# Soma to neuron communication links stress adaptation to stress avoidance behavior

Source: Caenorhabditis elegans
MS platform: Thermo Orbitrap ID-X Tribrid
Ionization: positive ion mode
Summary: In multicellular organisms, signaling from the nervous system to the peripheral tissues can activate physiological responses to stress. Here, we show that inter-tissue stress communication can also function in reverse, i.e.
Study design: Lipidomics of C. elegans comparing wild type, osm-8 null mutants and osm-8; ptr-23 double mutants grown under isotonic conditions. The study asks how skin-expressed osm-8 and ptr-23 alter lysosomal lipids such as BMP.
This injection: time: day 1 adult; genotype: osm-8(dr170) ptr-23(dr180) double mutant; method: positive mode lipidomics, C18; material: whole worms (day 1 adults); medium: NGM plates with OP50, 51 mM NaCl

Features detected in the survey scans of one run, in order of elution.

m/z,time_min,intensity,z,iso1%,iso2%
766.574,15.63,4.5e5,1,53,-
836.614,15.63,4.1e5,1,54,-
774.601,15.63,2.8e5,1,47,-
700.551,15.63,1.9e5,-,-,-
784.619,15.63,1.7e5,1,51,-
330.228,15.63,1.6e5,-,-,-
747.601,15.65,1.7e6,1,52,9
796.585,15.65,1.3e6,1,49,-
610.541,15.65,6.0e5,1,43,-
758.606,15.65,3.6e5,1,52,-
634.541,15.65,2.7e5,-,-,-
352.233,15.65,2.6e5,-,-,-
378.249,15.65,1.7e5,-,-,-
660.556,15.68,1.9e6,1,45,11
768.591,15.68,7.0e5,1,44,-
688.588,15.68,4.3e5,1,52,-
665.512,15.68,3.9e5,1,43,-
773.653,15.68,3.8e5,-,-,-
392.265,15.68,2.8e5,-,-,-
320.207,15.68,2.3e5,-,-,-
798.637,15.70,8.1e5,1,44,-
380.228,15.70,3.1e5,-,-,-
434.275,15.70,2.2e5,-,-,-
751.562,15.70,2.1e5,-,-,-
506.332,15.70,1.7e5,-,-,-
677.512,15.73,1.1e6,1,44,9
700.588,15.73,9.8e5,1,51,12
852.647,15.73,6.7e5,1,56,16
744.591,15.73,2.8e5,1,43,-
374.254,15.73,2.2e5,-,-,-
752.556,15.75,1.1e6,1,51,-
764.582,15.75,7.7e5,1,54,-
969.712,15.75,4.9e5,1,56,-
792.613,15.75,2.9e5,-,-,-
274.165,15.75,2.1e5,-,-,-
374.217,15.75,1.9e5,-,-,-
761.653,15.78,8.8e5,1,56,-
817.679,15.78,3.9e5,1,53,-
494.493,15.78,3.0e5,-,-,-
778.574,15.78,1.7e5,-,-,-
408.223,15.78,1.6e5,-,-,-
596.561,15.81,1.1e6,1,37,-
808.585,15.81,1.0e6,1,57,-
720.554,15.81,6.2e5,1,45,-
578.551,15.81,4.8e5,1,45,-
903.727,15.81,2.5e5,1,61,-
860.684,15.81,1.8e5,-,-,-
742.575,15.83,1.7e6,1,45,13
1492.130,15.83,1.2e6,1,94,41
768.551,15.83,5.3e5,1,55,-
1446.126,15.83,4.0e5,1,78,62
826.631,15.83,3.5e5,1,59,-
791.628,15.83,2.6e5,-,-,-
1489.141,15.83,1.8e5,-,-,-
623.525,15.83,1.7e5,-,-,-
833.674,15.83,1.7e5,-,-,-
1438.121,15.83,1.6e5,-,-,-
847.689,15.83,1.6e5,-,-,-
1463.124,15.86,5.9e5,1,63,-
834.670,15.86,3.9e5,1,57,-
738.541,15.86,2.9e5,1,43,-
798.599,15.86,2.5e5,1,50,-
686.593,15.86,1.8e5,-,-,-
1484.143,15.86,1.6e5,1,134,48
658.562,15.88,3.3e5,1,46,-
1470.126,15.88,3.1e5,1,87,81
791.664,15.91,8.7e5,1,47,12
648.556,15.91,7.1e5,1,48,-
784.585,15.91,5.9e5,1,54,29
844.689,15.91,3.3e5,1,48,-
776.556,15.91,3.1e5,1,53,-
808.619,15.91,2.5e5,-,-,-
836.613,15.93,1.2e6,1,46,15
760.621,15.93,7.1e5,1,56,13
628.588,15.96,1.5e6,1,40,-
831.706,15.96,9.6e5,1,56,-
1489.204,15.96,2.5e5,1,91,60
828.647,15.98,7.7e5,1,59,13
1492.225,15.98,4.9e5,1,81,40
610.541,15.98,4.9e5,-,-,-
1472.257,15.98,2.1e5,-,-,-
755.651,16.01,1.1e6,1,51,-
740.640,16.01,5.9e5,1,52,-
700.645,16.01,5.3e5,1,40,-
664.588,16.01,3.9e5,1,34,-
852.647,16.01,3.4e5,1,60,-
641.511,16.01,3.3e5,1,53,-
679.587,16.01,2.2e5,-,-,-
796.585,16.03,7.2e5,1,46,-
670.634,16.03,5.1e5,1,40,-
943.722,16.03,3.0e5,1,59,-
835.690,16.06,1.4e6,1,53,17
764.582,16.06,8.8e5,1,50,92
556.566,16.06,6.2e5,-,-,-
598.541,16.06,5.5e5,1,45,-
433.477,16.06,4.8e5,-,-,-
493.498,16.06,4.2e5,-,-,-
792.613,16.06,3.4e5,1,48,-
698.666,16.06,2.0e5,-,-,-
761.653,16.06,1.8e5,-,-,-
772.586,16.08,1.7e6,1,52,-
684.613,16.08,2.7e5,-,-,-
655.624,16.08,2.3e5,-,-,-
691.584,16.11,1.4e6,1,45,12
1355.225,16.11,1.1e6,1,80,-
756.707,16.11,1.0e6,1,44,-
712.645,16.11,9.8e5,1,46,-
808.627,16.11,9.4e5,1,45,14
497.529,16.11,6.5e5,-,-,-
525.560,16.11,5.8e5,1,40,-
461.508,16.11,5.1e5,-,-,-
672.650,16.11,3.8e5,1,66,-
624.593,16.11,3.5e5,-,-,-
770.723,16.11,3.0e5,-,-,-
728.676,16.11,2.3e5,-,-,-
864.647,16.13,1.8e6,1,55,20
776.616,16.13,1.5e6,1,53,16
831.703,16.13,1.2e6,1,46,14
825.645,16.13,4.3e5,1,44,-
772.666,16.16,5.9e5,-,-,-
1142.645,16.16,3.2e5,1,89,61
714.567,16.16,2.8e5,-,-,-
1434.124,16.16,2.8e5,1,67,-
738.541,16.16,2.5e5,1,51,-
813.692,16.16,2.1e5,-,-,-
812.653,16.16,2.0e5,-,-,-
800.697,16.19,3.4e5,1,57,-
857.682,16.19,3.4e5,-,-,-
886.717,16.19,1.9e5,-,-,-
1170.677,16.19,1.9e5,1,88,43
686.572,16.21,7.5e5,1,47,-
420.259,16.21,4.7e5,-,-,-
615.497,16.21,4.6e5,1,38,-
638.572,16.21,3.6e5,1,44,-
325.274,16.21,2.5e5,-,-,-
741.554,16.24,1.0e6,-,-,-
840.647,16.24,9.1e5,1,50,14
362.217,16.24,7.6e5,-,-,-
643.530,16.24,4.3e5,1,50,-
784.585,16.24,4.1e5,1,60,-
681.484,16.24,3.8e5,1,41,-
341.305,16.24,3.7e5,-,-,-
701.583,16.24,3.4e5,1,40,-
709.515,16.24,1.8e5,-,-,-
522.327,16.24,1.7e5,-,-,-
794.566,16.26,3.0e5,1,46,-
959.717,16.26,2.4e5,1,79,-
658.562,16.26,2.3e5,-,-,-
434.238,16.26,1.7e5,-,-,-
734.569,16.29,1.8e6,1,48,11
676.530,16.29,5.0e5,1,47,-
760.585,16.31,1.7e6,1,52,-
818.671,16.31,1.6e6,1,51,-
800.653,16.31,5.5e5,1,56,-
966.772,16.31,5.3e5,1,67,-
704.560,16.31,5.2e5,-,-,-
768.591,16.31,3.0e5,1,55,-
945.738,16.31,2.8e5,1,54,-
448.254,16.31,1.9e5,-,-,-
858.674,16.31,1.6e5,-,-,-
724.489,16.34,1.3e6,1,53,-
633.616,16.34,8.5e5,1,44,-
790.632,16.34,5.6e5,1,34,-
852.648,16.34,4.1e5,1,50,-
575.503,16.34,3.1e5,-,-,-
299.258,16.34,2.9e5,-,-,-
346.333,16.34,2.0e5,-,-,-
662.572,16.36,1.9e6,1,46,10
1488.173,16.36,1.1e6,1,90,-
766.572,16.36,7.7e5,1,48,-
690.604,16.36,3.2e5,1,49,-
604.578,16.36,2.7e5,-,-,-
667.528,16.36,2.0e5,-,-,-
850.629,16.36,2.0e5,1,43,-
570.546,16.36,1.9e5,-,-,-
638.536,16.36,1.6e5,-,-,-
845.711,16.36,1.6e5,-,-,-
1462.157,16.39,1.1e6,1,90,39
674.572,16.39,1.0e6,1,46,-
810.601,16.39,5.7e5,1,47,-
832.692,16.39,2.8e5,-,-,-
886.701,16.39,2.2e5,1,51,-
1436.142,16.41,6.8e5,1,97,-
860.685,16.41,6.2e5,1,49,-
824.612,16.41,4.8e5,1,47,-
761.616,16.41,2.8e5,-,-,-
796.619,16.41,2.6e5,1,52,-
740.582,16.44,1.4e6,1,50,-
787.668,16.44,9.5e5,1,48,-
740.556,16.44,8.7e5,-,-,-
844.654,16.44,6.4e5,1,52,-
768.613,16.44,6.3e5,1,47,-
745.538,16.44,1.9e5,-,-,-
686.629,16.49,4.1e5,-,-,-
648.556,16.49,2.5e5,-,-,-
822.600,16.51,1.6e6,1,53,-
784.702,16.51,1.2e6,1,54,-
770.652,16.51,7.2e5,1,52,-
742.656,16.51,3.8e5,-,-,-
683.582,16.54,1.6e6,1,38,-
